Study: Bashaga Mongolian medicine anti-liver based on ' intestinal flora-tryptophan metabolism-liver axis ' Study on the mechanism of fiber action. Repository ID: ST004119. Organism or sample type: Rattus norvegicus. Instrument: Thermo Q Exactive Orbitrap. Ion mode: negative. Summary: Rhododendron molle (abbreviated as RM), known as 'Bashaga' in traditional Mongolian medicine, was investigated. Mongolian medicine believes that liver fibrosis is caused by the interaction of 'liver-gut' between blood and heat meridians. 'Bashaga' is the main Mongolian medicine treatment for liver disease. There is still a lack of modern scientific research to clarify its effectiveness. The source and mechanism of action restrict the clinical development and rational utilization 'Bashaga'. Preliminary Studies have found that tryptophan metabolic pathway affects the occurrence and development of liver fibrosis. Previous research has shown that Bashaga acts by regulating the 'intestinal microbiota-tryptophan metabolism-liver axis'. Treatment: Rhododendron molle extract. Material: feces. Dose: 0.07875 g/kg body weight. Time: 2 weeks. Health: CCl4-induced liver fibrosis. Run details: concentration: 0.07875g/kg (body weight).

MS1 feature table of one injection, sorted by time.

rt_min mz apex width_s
7.81 412.1553 1.3e5 11
7.81 416.1501 1.3e5 17
7.81 361.1238 1.2e5 15
7.81 298.2384 1.2e5 9
7.81 388.1430 1.1e5 15
7.81 179.8409 9.5e4 19
7.81 469.1727 9.0e4 13
7.81 597.3813 9.0e4 13
7.81 126.8798 8.8e4 63
7.81 385.1811 8.3e4 13
7.81 177.8438 8.1e4 26
7.81 369.1576 7.9e4 13
7.81 400.0865 7.8e4 17
7.81 375.1482 7.8e4 11
7.81 453.1388 7.6e4 13
7.81 400.1556 6.9e4 9
7.81 132.8990 6.9e4 17
7.81 471.0779 6.9e4 13
7.81 569.4054 5.7e4 13
7.81 385.2073 4.8e4 11
7.81 473.2905 4.8e4 32
7.81 175.9677 4.6e4 11
7.81 365.2162 4.2e4 11
7.81 335.2227 3.9e4 30
7.81 508.3555 3.7e4 39
7.81 407.1881 3.4e4 19
7.81 537.3437 3.1e4 41
7.85 557.3207 5.0e5 9
7.85 351.2540 3.5e5 15
7.85 499.2736 3.0e5 19
7.85 480.3093 2.9e5 9
7.85 530.3015 2.5e5 9
7.85 406.1212 1.9e5 13
7.85 423.1115 1.1e5 19
7.85 517.0825 9.5e4 11
7.85 534.0728 8.0e4 13
7.85 394.0972 5.7e4 13
7.85 401.0883 5.6e4 13
7.85 524.0441 5.3e4 13
7.88 608.3181 2.5e5 9
7.88 623.3241 2.1e5 11
7.88 612.2605 1.5e5 9
7.88 469.2964 9.7e4 13
7.88 427.2511 9.0e4 9
7.88 505.3175 6.1e4 22
7.88 640.2551 4.6e4 9
7.88 408.1185 4.4e4 15
7.88 324.8462 4.0e4 13
7.88 304.9143 3.7e4 39
7.88 359.2235 3.2e4 24
7.92 950.5812 5.0e5 20
7.92 291.1965 4.2e5 9
7.92 315.2541 2.6e5 11
7.92 207.9180 2.1e5 104
7.92 436.0660 1.9e5 15
7.92 439.2850 1.8e5 9
7.92 180.8987 1.1e5 117
7.92 209.0449 9.2e4 104
7.92 242.9432 6.7e4 39
7.92 500.3129 4.2e4 9
7.92 337.8768 3.7e4 15
7.96 523.3111 3.6e5 11
7.96 453.3012 3.4e5 11
7.96 507.3325 2.1e5 20
7.96 418.2965 2.1e5 9
7.96 384.3121 1.4e5 7
7.96 493.2996 8.0e4 13
7.96 257.2119 6.1e4 7
7.96 211.9461 6.0e4 15
7.96 176.8361 5.6e4 17
7.96 445.2961 5.0e4 20
7.96 507.2785 4.8e4 17
7.96 478.3253 4.2e4 48
7.96 454.3255 3.1e4 13
7.96 384.3562 2.9e4 26
7.99 517.3148 2.8e5 9
7.99 255.8220 1.8e5 91
7.99 549.2524 1.6e5 7
7.99 548.3415 1.4e5 9
7.99 659.5098 1.2e5 24
7.99 221.8420 1.2e5 41
7.99 463.3793 8.7e4 20
7.99 217.8650 8.6e4 22
7.99 395.1527 7.3e4 7
7.99 535.3094 4.7e4 17
7.99 182.8959 3.6e4 28
8.03 429.2972 3.9e5 11
8.03 566.3462 2.5e5 11
8.03 441.2671 1.4e5 13
8.03 127.8691 1.1e5 26
8.03 488.2654 1.1e5 9
8.03 425.2699 1.0e5 9
8.03 565.2839 7.8e4 9
8.03 605.3145 5.4e4 11
8.03 513.3246 4.1e4 26
8.03 411.8809 3.6e4 48
8.03 190.0138 2.9e4 33
8.07 540.3541 1.0e5 24
8.07 536.3700 9.8e4 11
8.07 557.4420 8.3e4 9
